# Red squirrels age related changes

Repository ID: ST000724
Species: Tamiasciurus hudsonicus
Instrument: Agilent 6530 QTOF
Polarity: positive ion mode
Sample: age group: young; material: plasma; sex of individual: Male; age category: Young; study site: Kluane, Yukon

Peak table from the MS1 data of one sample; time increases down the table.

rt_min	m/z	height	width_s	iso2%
10.97	134.548	2.9e3	5	-
10.97	227.062	2.8e3	5	-
10.99	222.113	5.4e3	4	-
11.04	253.067	3.1e3	5	-
11.04	236.015	2.9e3	6	-
11.05	189.023	4.3e3	5	-
11.05	230.051	2.9e3	6	-
11.06	246.022	5.9e3	5	-
11.14	251.126	1.0e4	6	-
11.14	218.139	3.5e3	8	-
11.14	201.112	8.8e3	8	-
11.14	253.141	3.2e3	16	-
11.16	224.105	3.6e3	3	-
11.24	209.095	9.6e3	6	-
11.24	151.050	3.3e3	5	19
11.25	184.992	3.6e3	9	-
11.26	237.111	3.4e3	5	-
11.28	227.126	9.6e3	9	-
11.28	504.254	3.0e3	6	-
11.29	195.099	7.9e3	7	-
11.29	155.107	4.1e3	9	-
11.32	163.040	8.7e3	5	-
11.32	613.339	3.5e3	5	-
11.33	184.995	3.1e3	4	-
11.40	143.960	4.1e3	169	-
11.51	229.142	5.7e3	5	-
11.55	258.206	4.6e3	6	-
11.58	157.121	2.9e3	6	-
11.59	273.161	3.2e3	5	-
11.59	197.115	3.8e3	7	-
11.64	429.174	3.9e3	5	-
11.68	374.254	7.2e3	6	-
11.69	268.097	3.0e3	5	-
11.74	211.098	2.9e3	5	-
11.79	184.992	4.0e3	21	-
11.80	340.181	2.7e3	5	-
11.85	191.084	9.3e3	6	-
11.86	190.086	4.9e3	5	-
11.86	212.070	2.9e3	5	-
11.87	213.067	6.0e3	5	-
11.90	143.960	4.9e3	59	-
11.92	183.100	2.8e3	6	-
11.96	230.176	1.3e4	5	-
12.03	258.207	5.1e3	5	-
12.04	361.142	4.0e3	5	-
12.07	184.991	4.3e3	18	-
12.09	413.123	3.0e3	5	-
12.14	227.128	2.8e3	13	-
12.19	209.116	1.0e4	22	-
12.27	446.203	2.8e3	6	-
12.28	253.144	9.6e3	6	-
12.29	451.158	9.5e3	5	-
12.29	151.076	8.6e3	10	-
12.29	167.068	2.7e3	7	-
12.30	923.013	2.8e3	525	-
12.34	223.097	3.8e3	6	-
12.44	197.116	3.4e3	16	-
12.45	238.141	9.8e3	5	-
12.45	198.149	8.0e3	5	-
12.45	237.111	4.6e3	4	-
12.45	188.165	3.3e3	5	-
12.46	319.116	5.8e3	5	-
12.46	216.160	5.5e3	5	-
12.46	237.114	4.4e3	5	-
12.47	195.101	9.5e3	6	-
12.47	155.107	5.8e3	5	-
12.48	184.992	4.3e3	13	-
12.58	126.088	2.6e3	9	-
12.69	265.061	3.5e3	5	-
12.69	565.262	2.7e3	5	-
12.69	243.082	2.7e3	5	-
12.71	178.123	5.3e3	5	-
12.74	200.164	5.7e3	7	-
12.74	254.173	4.9e3	6	-
12.74	222.147	3.4e3	7	-
12.76	126.087	2.7e3	4	-
12.79	225.113	4.0e3	4	-
12.84	299.112	1.1e4	4	-
12.85	277.129	2.6e3	6	-
12.87	175.112	8.3e3	5	7
12.95	171.138	9.8e3	6	-
12.95	157.123	8.7e3	7	-
12.97	118.552	6.5e3	6	-
13.00	139.111	3.4e3	7	-
13.02	197.116	3.8e3	6	-
13.10	241.142	3.6e3	25	-
13.10	139.965	2.9e3	193	-
13.11	211.131	7.3e3	12	-
13.17	207.136	4.5e3	6	-
13.18	292.192	3.0e3	5	-
13.18	355.142	2.8e3	5	-
13.19	314.233	1.4e4	5	-
13.19	225.112	6.6e3	7	-
13.19	409.184	5.5e3	5	-
13.19	185.118	3.4e3	6	-
13.19	193.158	3.1e3	6	-
13.26	331.203	3.2e3	6	-
13.28	247.131	4.6e3	5	-
13.33	177.090	3.2e3	5	-
13.33	166.088	3.1e3	6	-
13.34	97.969	6.4e3	238	-
13.34	155.107	2.8e3	5	-
13.36	181.121	2.7e3	6	-
13.37	195.137	4.8e3	6	-
13.38	143.960	5.5e3	71	-
13.39	235.131	4.7e3	5	-
13.40	399.163	1.0e4	5	-
13.41	253.111	5.8e3	4	-
13.45	258.111	1.3e4	5	-
13.48	195.101	3.8e3	5	-
13.49	255.157	3.0e3	9	-
13.57	267.157	4.0e3	17	-
13.60	383.185	3.0e3	6	-
13.61	361.201	9.3e3	5	-
13.67	113.097	3.0e3	6	-
13.69	195.101	1.4e4	6	-
13.69	173.117	3.0e3	4	-
13.70	299.183	4.2e3	17	-
13.70	236.072	1.2e4	5	-
13.70	214.090	8.4e3	5	-
13.70	255.156	3.5e3	5	-
13.70	223.130	2.7e3	8	-
13.73	253.067	5.4e3	8	-
13.73	195.040	2.8e3	4	-
13.73	225.072	2.7e3	6	-
13.74	151.075	1.6e4	5	-
13.74	339.092	1.5e4	4	-
13.74	277.042	1.4e4	7	-
13.74	380.118	1.3e4	4	-
13.74	357.130	6.4e3	5	-
13.74	245.083	4.1e3	4	-
13.74	271.078	3.5e3	5	-
13.74	386.083	3.4e3	4	-
13.74	165.093	3.0e3	6	-
13.75	97.989	9.9e3	6	-
13.75	235.029	8.0e3	6	-
13.75	136.043	7.3e3	6	-
13.75	190.563	7.1e3	5	-
13.75	287.049	6.9e3	6	67
13.75	396.091	6.6e3	5	-
13.75	139.019	6.5e3	6	-
13.75	189.023	6.4e3	6	-
13.75	276.055	5.7e3	6	-
13.75	355.063	4.2e3	4	-
13.75	489.160	4.1e3	4	-
13.75	395.084	3.8e3	4	-
13.75	248.050	3.5e3	4	-
13.75	354.056	3.3e3	3	-
13.75	227.068	3.0e3	6	-
13.75	253.138	3.7e3	3	-
13.75	187.133	2.9e3	6	-
13.76	209.117	8.0e3	26	-
13.76	265.142	3.0e3	12	-
13.78	180.102	4.8e3	4	-
13.78	169.122	2.9e3	23	-
13.84	143.960	5.5e3	18	-
13.84	158.005	3.2e3	8	-
13.86	241.141	1.0e4	24	-
13.87	382.208	2.7e3	7	-
13.92	203.126	2.8e3	6	-
13.93	225.111	1.6e4	5	-
13.93	185.117	6.5e3	5	-
13.93	203.128	2.8e3	6	-
14.00	184.990	4.7e3	18	-
14.02	387.208	2.7e3	6	-
14.03	149.003	3.5e3	262	-
14.05	747.410	4.0e3	3	22
14.06	330.137	5.1e3	5	11
14.06	185.153	4.6e3	18	-
14.07	299.183	5.1e3	10	-
14.09	139.112	1.0e4	18	-
14.10	153.127	2.8e3	16	-
14.11	143.960	5.6e3	5	-
14.17	439.175	4.7e3	5	-
14.18	233.117	3.3e3	6	-
14.20	116.986	3.0e3	46	-
14.21	221.117	2.7e3	7	-
14.25	158.006	3.4e3	67	-
14.26	192.139	7.2e3	5	-
14.26	327.178	3.8e3	28	-
14.26	295.153	3.8e3	9	-
14.27	193.125	5.0e3	11	-
14.30	143.964	5.6e3	4	-
14.31	327.181	3.8e3	4	-
14.32	193.123	6.0e3	7	-
14.34	241.142	7.1e3	7	-
14.35	230.176	8.6e3	5	-
14.35	253.157	2.7e3	3	-
14.36	252.158	1.3e4	5	-
14.36	212.164	9.2e3	5	-
14.37	248.168	1.4e4	6	7
14.41	570.340	2.8e3	7	-
14.45	163.112	1.2e4	6	-
14.53	261.111	7.7e3	8	-
14.55	251.129	3.3e3	5	-
14.60	213.147	4.5e3	8	-
14.60	379.213	3.4e3	4	-
14.61	267.157	3.7e3	14	-
14.62	570.340	2.7e3	7	-
14.65	236.162	8.3e3	6	-
14.66	268.188	1.4e4	6	-
14.66	214.180	1.3e4	6	-
14.67	253.142	3.8e3	6	-
14.70	435.202	1.5e4	5	7
14.70	137.060	1.1e4	5	-
14.70	313.094	7.8e3	5	-
14.70	246.084	5.1e3	5	-
14.70	259.169	5.0e3	5	-
14.70	470.239	3.9e3	5	-
14.72	261.111	1.1e4	6	-
14.74	143.960	6.3e3	40	-
14.79	59.051	2.7e3	7	-
14.80	245.079	8.2e3	5	-
14.81	149.022	6.9e3	5	-
14.81	223.098	4.3e3	5	-
14.82	570.341	1.4e4	8	7
14.82	404.278	3.4e3	6	-
14.83	74.097	9.1e3	8	-
14.83	265.227	3.4e3	8	-
14.84	198.147	2.8e3	7	-
14.85	467.223	1.4e4	5	7
14.85	402.243	1.4e4	4	-
14.85	658.353	1.3e4	4	11
14.85	91.055	7.8e3	6	-
14.85	136.060	6.1e3	9	-
14.85	389.278	5.8e3	5	-
14.85	468.225	4.4e3	5	-
14.85	483.195	3.1e3	5	33
14.85	276.091	1.3e4	7	-
14.85	292.064	6.0e3	7	28
14.85	230.095	5.0e3	5	-
14.85	211.117	4.6e3	4	-
14.85	216.195	4.5e3	6	-
14.85	306.678	3.6e3	5	-
14.87	238.180	5.0e3	6	-
14.98	207.136	2.6e3	7	-
15.00	149.004	3.3e3	15	-
15.01	209.121	2.8e3	4	-
15.05	221.116	3.6e3	6	-
15.06	304.647	3.6e3	7	-
15.07	570.341	1.4e4	8	8
15.09	199.135	3.5e3	5	-
15.10	239.128	5.8e3	4	-
15.12	295.153	3.0e3	7	-
15.14	233.152	1.2e4	4	-
15.15	193.153	4.9e3	4	-
15.16	245.079	1.5e4	5	-
15.16	177.055	6.1e3	5	-
15.16	142.966	5.7e3	618	-
15.17	223.108	3.2e3	4	-
15.19	568.323	3.0e3	6	-
15.21	361.201	3.1e3	7	-
15.21	135.115	2.8e3	5	-
15.22	248.186	1.2e4	5	-
15.22	255.154	7.3e3	11	-
15.22	250.134	6.9e3	5	-
15.22	331.085	6.1e3	5	32
15.22	347.186	4.6e3	4	15
15.22	316.110	4.2e3	6	-
15.22	153.127	3.9e3	7	-
15.22	275.125	3.7e3	6	-
15.23	315.113	1.6e4	6	-
15.23	135.057	1.2e4	5	-
15.23	195.138	5.4e3	7	-
15.23	499.258	3.6e3	4	-
15.23	330.077	3.4e3	5	-
15.23	135.113	3.1e3	5	-
15.24	269.114	3.5e3	5	-
15.34	369.153	5.8e3	4	-
15.36	344.243	5.0e3	7	-
15.38	439.177	2.8e3	6	-
15.42	184.989	6.1e3	35	-
15.45	180.136	1.2e4	6	-
15.49	328.249	7.8e3	6	6
15.51	477.210	1.3e4	5	11
15.51	279.195	8.1e3	5	-
15.51	455.228	7.0e3	5	-
15.51	137.061	5.4e3	5	-
15.52	271.155	3.4e3	6	-
15.56	207.137	4.5e3	4	-
15.57	140.994	2.8e3	16	-
15.58	233.151	5.4e3	5	-
15.61	391.210	2.6e3	11	-
15.61	347.222	1.3e4	5	-
15.61	369.204	7.4e3	5	-
15.61	265.142	4.3e3	5	-
15.68	139.964	3.1e3	5	-
15.71	265.156	4.9e3	3	-
15.71	255.157	4.4e3	13	-
15.72	182.985	1.1e4	680	-
15.72	491.192	2.8e3	5	-
15.74	549.235	3.9e3	4	-
15.74	571.217	3.3e3	5	16
15.76	261.185	1.0e4	5	-
15.76	509.148	4.3e3	5	31
15.76	419.207	1.1e4	5	24
15.76	401.197	8.0e3	5	-
15.76	472.255	5.2e3	5	12
15.76	403.211	3.5e3	6	-
15.76	493.182	3.0e3	5	-
15.77	247.095	7.0e3	4	-
15.77	508.142	2.8e3	6	-
15.80	143.960	6.7e3	68	-
15.81	252.157	8.0e3	5	-
15.82	230.175	4.2e3	6	-
15.84	235.166	7.7e3	8	-
15.88	262.662	5.0e3	10	-
15.92	140.994	2.9e3	6	-
15.92	195.137	2.7e3	3	-
15.92	118.086	2.7e3	284	-
15.94	274.185	8.6e3	5	-
15.94	272.186	7.0e3	5	-
15.94	666.306	3.2e3	5	-
15.96	137.061	2.6e3	6	-
15.96	261.185	7.4e3	6	-
15.97	419.208	7.3e3	5	-
15.97	401.197	6.7e3	5	-
15.97	237.146	4.4e3	5	-
15.97	509.147	3.2e3	5	25
16.00	162.088	2.9e3	5	-
16.01	509.357	6.4e3	4	8
16.01	282.143	3.9e3	5	-
16.01	141.574	2.9e3	4	-
16.06	245.115	5.2e3	6	-
16.06	209.117	5.9e3	5	-
16.07	223.134	7.5e3	7	-
16.08	255.091	3.9e3	6	-
16.08	271.086	2.8e3	5	-
16.09	493.205	1.7e4	5	11
16.09	295.191	1.6e4	5	-
16.09	471.224	8.2e3	5	7
16.09	509.171	3.9e3	5	12
16.09	488.250	3.9e3	5	-
16.09	255.158	3.3e3	9	-
16.09	525.142	2.6e3	5	-
16.10	225.148	3.9e3	11	-
16.10	279.160	3.4e3	16	-
16.11	325.164	3.9e3	13	-
16.14	207.137	5.0e3	8	-
16.15	97.969	7.2e3	378	-
16.15	237.147	5.1e3	12	-
16.16	569.200	7.4e3	5	-
16.16	311.184	7.1e3	13	-
16.16	547.219	7.1e3	5	11
16.16	529.208	3.2e3	5	-
16.16	371.188	3.0e3	6	-
16.19	281.173	6.7e3	5	-
16.19	571.237	6.4e3	5	-
16.19	168.983	3.4e3	158	-
16.21	172.977	1.3e4	678	-
16.26	249.149	3.3e3	12	-
16.28	149.004	3.2e3	201	-
16.29	184.989	6.3e3	63	-
16.29	348.275	3.9e3	5	-
16.29	143.999	2.9e3	2	-
16.31	206.154	3.4e3	4	-
16.36	515.295	3.3e3	6	-
16.39	589.198	3.5e3	5	12
16.40	375.217	1.1e4	5	-
16.40	568.284	5.2e3	4	-
16.41	777.692	4.1e3	5	-
16.41	437.218	2.6e3	7	-
16.45	249.147	7.4e3	3	-
16.45	384.275	4.6e3	6	-
16.45	313.198	2.7e3	15	-
16.46	209.154	3.8e3	6	-
16.46	252.193	3.4e3	5	-
16.47	291.158	3.3e3	7	-
16.48	590.309	6.3e3	5	-
16.48	230.211	2.8e3	4	-
16.51	439.232	5.7e3	6	-
16.51	704.329	3.0e3	4	-
16.51	305.208	2.8e3	7	-
16.51	511.163	1.5e4	6	26
16.51	474.270	1.5e4	5	-
16.51	510.156	1.3e4	6	-
16.51	559.251	1.1e4	4	-
16.51	541.196	1.0e4	6	-
16.51	537.270	9.4e3	4	10
16.51	476.219	7.8e3	5	-
16.51	421.222	5.9e3	6	-
16.51	501.208	5.9e3	6	-
16.51	967.399	4.4e3	4	47
16.51	935.459	3.6e3	4	44
16.51	347.215	3.3e3	3	-
16.51	388.202	3.2e3	4	-
16.51	263.199	3.2e3	6	-
16.52	137.060	1.6e4	6	-
16.52	495.193	9.3e3	6	-
16.52	951.424	3.4e3	5	19
16.52	403.212	3.1e3	7	-
16.54	584.355	3.4e3	7	-
16.55	451.226	2.7e3	8	-
16.56	376.270	2.9e3	5	-
16.57	143.991	2.8e3	5	-
16.57	171.138	2.6e3	7	-
16.58	277.180	1.9e4	5	-
16.58	330.265	1.1e4	5	-
16.58	299.164	9.3e3	5	-
16.59	193.122	3.5e3	6	-
